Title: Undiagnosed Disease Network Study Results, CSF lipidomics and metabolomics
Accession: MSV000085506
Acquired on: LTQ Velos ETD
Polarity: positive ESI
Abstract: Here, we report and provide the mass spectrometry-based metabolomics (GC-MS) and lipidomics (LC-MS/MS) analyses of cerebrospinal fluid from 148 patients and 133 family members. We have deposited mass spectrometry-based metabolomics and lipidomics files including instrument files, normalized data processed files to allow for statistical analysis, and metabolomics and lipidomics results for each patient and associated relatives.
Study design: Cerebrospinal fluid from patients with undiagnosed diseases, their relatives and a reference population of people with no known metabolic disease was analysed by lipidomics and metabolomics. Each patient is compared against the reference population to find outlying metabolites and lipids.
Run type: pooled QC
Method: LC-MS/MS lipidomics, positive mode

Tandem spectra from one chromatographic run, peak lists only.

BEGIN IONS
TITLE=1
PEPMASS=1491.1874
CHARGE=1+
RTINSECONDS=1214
731.6133 519
745.6299 33
760.6232 699
774.6310 81
943.6616 999
END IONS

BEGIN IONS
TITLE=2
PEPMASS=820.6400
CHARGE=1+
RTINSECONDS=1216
184.0542 217
504.4778 27
637.6882 23
761.6863 163
762.6414 348
782.6487 999
783.6429 314
791.6682 26
803.7701 20
END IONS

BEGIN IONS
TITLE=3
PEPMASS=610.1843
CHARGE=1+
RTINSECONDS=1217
147.0663 55
149.0454 170
221.0852 364
225.0435 24
239.0959 92
267.0000 159
281.0523 238
285.0108 276
299.0628 145
326.9671 36
344.9779 42
355.0712 999
400.9860 191
415.0383 99
418.9964 48
489.0579 20
END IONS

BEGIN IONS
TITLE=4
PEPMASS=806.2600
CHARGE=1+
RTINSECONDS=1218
163.0597 21
184.0739 97
237.0799 999
238.0804 242
239.0763 261
264.2693 109
311.0968 44
END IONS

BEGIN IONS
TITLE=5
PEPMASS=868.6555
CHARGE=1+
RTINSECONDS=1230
126.0582 181
145.0929 188
146.9821 843
255.2344 220
320.0306 206
343.1953 227
358.1640 195
390.8966 183
445.2512 191
456.4330 192
480.5055 201
504.3451 999
506.3601 275
526.3295 769
600.5067 364
603.5408 337
625.5232 634
684.9495 187
699.9307 194
749.5054 329
783.5760 344
808.5802 467
END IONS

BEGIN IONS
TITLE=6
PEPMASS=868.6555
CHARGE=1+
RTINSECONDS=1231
504.3915 129
506.3925 50
526.3271 81
586.2665 43
685.6088 23
783.5980 261
808.6313 425
809.5038 207
810.6276 999
825.6359 22
832.7186 47
833.6559 42
849.6860 29
850.6648 33
851.7277 43
868.6580 803
END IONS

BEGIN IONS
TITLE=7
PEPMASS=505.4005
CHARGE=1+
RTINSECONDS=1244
235.2970 37
283.1960 32
364.0729 66
405.2132 66
412.9384 110
417.2587 32
421.2861 42
429.0422 38
431.2928 42
445.4594 90
447.2485 487
448.8775 45
449.5206 147
473.4765 33
474.7424 34
475.3901 72
487.4568 283
488.2880 366
496.8137 482
497.5430 135
502.3813 34
505.4052 999
END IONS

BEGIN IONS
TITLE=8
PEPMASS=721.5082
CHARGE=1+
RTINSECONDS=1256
184.0918 36
184.9526 50
283.1237 174
373.2252 69
449.1247 34
457.2313 112
470.4326 43
484.4756 98
517.4515 56
523.0348 46
534.3170 45
545.5746 160
596.5173 68
639.2518 89
643.3598 40
661.5378 163
663.4935 999
675.8123 51
677.4081 64
691.7522 53
703.4984 39
704.6234 81
END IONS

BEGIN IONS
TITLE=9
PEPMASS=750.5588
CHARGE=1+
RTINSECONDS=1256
124.9999 26
184.0738 999
185.0773 236
186.0783 114
495.2670 21
551.3331 31
END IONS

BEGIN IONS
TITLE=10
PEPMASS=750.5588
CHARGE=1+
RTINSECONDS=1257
184.0471 999
185.1357 197
186.1284 42
364.1685 59
390.3162 24
496.5121 38
625.6266 92
626.5984 137
652.6635 28
663.5266 238
664.5942 30
691.5555 24
732.8037 55
733.8868 31
END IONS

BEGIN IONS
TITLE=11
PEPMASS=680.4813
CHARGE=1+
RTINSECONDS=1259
293.1699 42
385.3667 45
424.4519 57
437.3701 41
451.3966 39
467.4227 41
521.3309 44
530.5174 45
535.3714 184
547.4225 73
551.4237 70
556.7089 57
557.6205 108
568.3995 81
620.3913 43
624.5713 143
645.3269 73
648.6960 47
661.7911 61
662.8282 422
663.6089 390
680.4913 999
END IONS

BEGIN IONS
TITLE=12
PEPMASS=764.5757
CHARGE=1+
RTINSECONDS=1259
102.1278 999
184.0738 20
END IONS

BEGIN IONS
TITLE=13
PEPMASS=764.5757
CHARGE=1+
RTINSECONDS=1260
184.1876 91
186.2374 63
262.3213 58
263.2438 70
378.4200 202
387.4042 69
404.4281 101
479.1883 56
583.5894 63
584.7121 126
601.7935 77
607.4106 61
663.5546 999
706.5458 112
710.7001 59
721.1395 106
721.8502 79
728.9036 92
733.5118 74
745.4722 118
746.6632 308
747.5643 222
END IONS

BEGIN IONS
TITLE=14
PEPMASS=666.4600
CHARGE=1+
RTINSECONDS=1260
154.1610 28
225.8477 28
317.1738 31
339.7656 36
432.6545 31
439.1970 60
440.2128 50
441.2101 125
442.2162 59
479.9730 31
495.2423 69
496.2714 364
497.2744 986
498.2773 999
552.3367 73
553.3366 537
554.3394 899
609.4011 46
610.4012 326
644.0381 28
END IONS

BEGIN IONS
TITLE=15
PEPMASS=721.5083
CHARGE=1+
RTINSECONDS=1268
184.0812 999
184.8852 71
186.0821 56
197.0918 31
291.1131 38
356.3599 56
368.6531 31
387.0466 28
405.2017 31
420.2797 68
435.9800 28
457.2305 47
462.4633 27
476.0484 30
479.3529 30
481.7789 61
524.3858 33
597.5496 42
647.4898 63
661.4680 50
703.5746 40
704.5562 88
END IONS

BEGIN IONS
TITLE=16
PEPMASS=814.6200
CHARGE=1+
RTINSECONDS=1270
184.0572 999
185.0371 240
186.0521 83
755.6173 43
END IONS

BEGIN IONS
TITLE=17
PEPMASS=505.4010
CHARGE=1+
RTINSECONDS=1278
123.0534 40
241.2694 43
269.0117 48
300.2405 41
319.1736 36
362.8132 41
407.3585 53
408.3049 53
427.9171 41
433.2976 37
445.2553 107
446.3272 50
447.2466 158
449.3659 53
459.4594 48
461.2510 45
469.6702 82
470.4799 33
475.0169 45
487.2969 615
488.3291 383
497.0233 999
END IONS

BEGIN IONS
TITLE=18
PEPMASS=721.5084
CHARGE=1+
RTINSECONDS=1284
184.0716 999
185.0508 61
661.4882 55
663.5432 23
703.7438 27
704.6738 36
END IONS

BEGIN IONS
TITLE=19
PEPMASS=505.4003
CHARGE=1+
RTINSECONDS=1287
235.2554 61
281.0927 141
282.1316 67
283.0626 200
362.3761 93
364.3532 164
393.1242 124
405.1312 72
407.2713 80
417.1117 266
429.3342 67
445.3743 160
446.4700 103
447.4464 110
448.5071 58
461.3780 117
469.2896 180
486.7993 119
487.5485 585
488.3920 335
496.9039 999
497.5086 440
END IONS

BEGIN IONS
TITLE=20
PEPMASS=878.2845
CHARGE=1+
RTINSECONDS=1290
237.0612 172
311.0883 24
607.1385 45
828.5522 177
829.2382 999
END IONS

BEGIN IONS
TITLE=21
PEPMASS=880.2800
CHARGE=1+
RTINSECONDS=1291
163.0610 47
207.0695 25
223.0646 35
237.0802 999
238.0807 258
239.0767 222
311.0989 57
312.1000 20
313.0967 21
END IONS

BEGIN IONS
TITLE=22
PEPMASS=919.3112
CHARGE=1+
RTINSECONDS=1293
492.4731 366
493.4081 209
768.6670 894
769.7000 536
771.4175 241
818.7956 672
833.7560 594
834.5895 964
845.6297 148
856.6428 365
857.8342 148
858.6103 367
859.6570 999
860.7540 651
861.7166 339
863.4694 187
875.5365 147
882.6188 149
883.5930 194
900.7910 192
901.7895 433
912.2782 360
END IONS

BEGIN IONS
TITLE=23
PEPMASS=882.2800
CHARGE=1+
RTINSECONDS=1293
163.0608 53
165.0577 21
207.0701 23
223.0642 30
225.0612 22
237.0802 999
238.0809 464
239.0768 564
240.0781 103
241.0744 43
311.0993 47
312.1006 29
313.0967 53
END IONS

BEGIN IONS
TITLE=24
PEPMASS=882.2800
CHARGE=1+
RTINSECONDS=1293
237.0082 65
238.0620 33
239.0660 42
831.3801 27
832.5783 224
833.2161 999
END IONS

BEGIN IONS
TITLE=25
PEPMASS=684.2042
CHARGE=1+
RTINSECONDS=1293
147.0662 95
149.0455 285
167.0560 30
207.0332 100
221.0852 436
223.0646 57
225.0438 253
239.0960 110
267.0000 102
281.0523 191
285.0108 186
295.1042 26
299.0628 111
324.9877 36
341.0190 999
355.0713 554
359.0299 632
400.9860 168
415.0386 24
418.9970 44
429.0903 259
475.0051 62
END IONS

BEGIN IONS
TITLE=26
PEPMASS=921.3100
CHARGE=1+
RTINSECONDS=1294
308.0627 184
492.5620 144
518.5082 160
607.6140 177
615.4661 108
621.4758 999
654.4609 161
669.4251 111
755.0256 110
805.6759 104
833.5424 120
835.7261 117
836.7154 252
847.4276 169
860.8394 171
861.6653 673
862.7099 461
863.5461 167
865.4830 344
885.6299 133
903.6933 588
904.5371 120
END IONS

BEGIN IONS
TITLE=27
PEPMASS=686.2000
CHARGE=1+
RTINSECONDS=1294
147.0661 183
149.0453 514
221.0850 652
222.0858 155
223.0813 199
225.0439 378
239.0961 186
281.0520 209
285.0105 186
341.0187 904
342.0193 514
343.0167 999
355.0711 632
356.0721 345
357.0689 646
359.0302 614
360.0305 332
361.0272 639
402.9844 220
429.0906 206
430.0910 203
431.0885 475
END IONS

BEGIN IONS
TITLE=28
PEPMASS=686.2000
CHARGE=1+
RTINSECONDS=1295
221.0496 24
341.0506 74
342.0003 46
343.0265 98
355.1271 119
356.0550 76
357.0733 126
429.0900 417
430.1290 341
431.0932 999
447.1869 36
668.9777 24
END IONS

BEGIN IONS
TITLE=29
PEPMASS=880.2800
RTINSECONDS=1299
237.0846 101
238.1078 33
609.3033 26
830.3151 120
831.2754 999
END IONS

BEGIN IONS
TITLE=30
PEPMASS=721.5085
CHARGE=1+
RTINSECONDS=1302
111.8815 41
184.0738 999
185.0766 108
236.9084 43
256.1335 45
400.1735 48
681.2409 41
END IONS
